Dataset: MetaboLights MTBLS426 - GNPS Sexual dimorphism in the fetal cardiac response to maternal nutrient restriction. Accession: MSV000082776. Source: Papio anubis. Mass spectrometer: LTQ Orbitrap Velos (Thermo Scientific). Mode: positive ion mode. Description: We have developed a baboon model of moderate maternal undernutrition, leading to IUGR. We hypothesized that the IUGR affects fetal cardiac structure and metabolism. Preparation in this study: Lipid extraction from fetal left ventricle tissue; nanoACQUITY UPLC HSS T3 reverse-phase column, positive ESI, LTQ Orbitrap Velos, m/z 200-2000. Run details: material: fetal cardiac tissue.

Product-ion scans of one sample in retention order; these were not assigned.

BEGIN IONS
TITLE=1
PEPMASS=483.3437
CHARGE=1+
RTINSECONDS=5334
205.1987 6
221.1755 7
228.2825 5
233.1578 5
234.1883 5
237.2255 5
240.2581 8
297.0585 6
301.3030 14
311.1623 13
329.0799 30
343.3171 23
344.2565 12
353.2861 7
367.3773 7
381.3842 10
395.3820 6
396.4783 12
398.2126 22
399.2316 9
401.2252 9
407.4356 7
409.2627 9
413.4705 5
423.2337 48
424.5217 14
425.4872 23
426.3898 6
439.4503 6
441.0557 12
447.4845 22
451.4306 5
464.3880 19
465.4326 71
466.4917 100
475.1883 21
END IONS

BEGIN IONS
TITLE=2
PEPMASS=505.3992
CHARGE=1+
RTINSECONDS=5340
138.0053 3
165.0996 6
179.0930 6
191.2088 4
193.2130 6
249.1777 5
256.2333 4
269.2499 4
285.1841 3
297.1872 3
361.1777 5
363.4266 3
374.2398 4
379.1373 7
405.2091 6
407.3473 8
415.3676 5
420.7020 4
421.3212 4
423.0804 3
428.7816 3
431.4889 5
437.1892 8
441.5092 5
442.3816 8
445.3897 34
446.3797 9
447.2574 16
448.4136 3
459.0312 3
459.6584 4
462.3800 6
471.5096 4
487.4981 100
488.5756 23
497.0897 16
END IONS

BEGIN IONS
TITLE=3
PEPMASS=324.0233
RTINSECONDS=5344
128.0462 5
138.1773 5
139.0257 7
149.1744 5
152.1270 7
165.2111 7
167.1452 6
178.2143 8
179.0935 14
208.1807 9
208.9514 7
210.1579 15
219.0734 8
223.1903 14
226.2760 7
236.1775 9
238.9498 13
245.0910 6
247.1944 7
261.1020 5
264.1210 100
264.9926 63
266.1379 38
270.3142 5
271.2596 12
277.3120 5
278.1224 21
279.2832 10
281.1176 12
282.0987 23
283.0446 9
289.1099 12
295.3542 4
296.3690 11
305.3656 84
308.0311 11
END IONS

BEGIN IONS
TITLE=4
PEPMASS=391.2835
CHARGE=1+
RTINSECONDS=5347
71.0464 11
113.0547 28
148.9463 100
166.9730 23
261.1458 7
279.1585 87
373.3648 6
END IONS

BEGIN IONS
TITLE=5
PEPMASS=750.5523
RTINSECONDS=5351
359.3392 6
361.3382 18
364.3854 35
365.3686 4
387.3473 14
390.3259 100
392.4147 5
609.5450 12
626.6679 74
627.6561 7
652.7570 4
690.4402 6
692.7656 6
707.5937 29
708.7887 5
732.7756 47
END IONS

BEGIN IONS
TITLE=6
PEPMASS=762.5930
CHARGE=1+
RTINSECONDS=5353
184.0147 100
185.0556 14
186.1101 9
378.3934 5
479.4185 3
506.4319 5
621.6664 15
639.8046 3
702.5744 4
703.6801 5
719.6176 22
720.6573 7
727.8515 5
744.9393 13
745.7267 8
END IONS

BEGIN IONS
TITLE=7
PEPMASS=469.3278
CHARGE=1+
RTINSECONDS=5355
166.9994 5
171.0738 4
281.2936 4
287.2218 6
289.3062 5
329.3214 100
330.3503 14
334.2882 4
365.1839 5
381.1094 11
387.3883 9
392.3622 4
409.3305 25
410.2962 15
411.3641 7
427.3120 20
428.2565 5
433.3758 7
439.3039 11
451.3721 55
452.3982 80
END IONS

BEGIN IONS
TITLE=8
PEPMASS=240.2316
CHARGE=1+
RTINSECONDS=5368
86.0425 16
100.0087 26
126.1614 3
150.1066 5
151.1743 10
153.1668 5
154.1657 6
155.1575 36
164.1711 16
181.0637 100
181.9870 66
182.9566 6
194.1209 20
195.1904 7
196.0536 23
198.1053 11
200.0904 4
207.2489 7
212.2469 9
222.2147 84
223.1898 49
END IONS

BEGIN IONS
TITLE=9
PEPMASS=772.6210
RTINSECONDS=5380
184.0026 100
185.0932 4
504.4982 12
631.6772 25
649.8876 4
674.6840 3
712.6292 7
713.6326 4
714.6749 3
729.6613 34
730.7253 11
754.8740 10
755.8046 12
END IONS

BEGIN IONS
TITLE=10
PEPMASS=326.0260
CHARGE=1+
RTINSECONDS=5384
223.9777 5
224.9785 35
266.0052 41
266.9891 100
END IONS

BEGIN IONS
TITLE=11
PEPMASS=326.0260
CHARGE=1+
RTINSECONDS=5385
83.0107 3
86.0734 5
97.0379 5
132.1170 4
135.0956 4
137.1642 4
149.1345 7
164.1130 8
170.1285 4
177.0917 7
178.1495 5
181.0436 12
193.2435 5
196.1711 7
209.1552 7
214.1953 8
224.2399 5
226.2532 6
227.2605 5
239.2253 4
244.0774 7
245.3055 10
263.2828 3
266.1494 100
267.1164 57
268.1458 17
269.2718 7
282.2180 5
282.9468 4
291.1059 8
297.2654 4
308.3677 44
END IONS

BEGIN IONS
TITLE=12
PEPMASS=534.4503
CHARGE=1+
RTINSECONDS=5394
174.1604 6
223.2336 6
274.2090 11
309.2583 6
327.1115 7
332.3437 12
347.8642 11
364.4100 6
375.2613 7
376.3739 12
377.2920 9
379.3398 9
401.3812 16
402.3086 7
416.4123 7
431.3026 7
439.2152 20
444.3585 10
447.5027 16
449.1901 10
450.1234 16
453.4136 8
457.3935 9
467.0910 13
473.9260 14
475.3350 24
476.4868 43
479.4475 7
491.5991 13
492.5615 16
498.4008 19
499.4026 22
501.2743 6
516.5780 100
517.5276 83
525.7460 46
END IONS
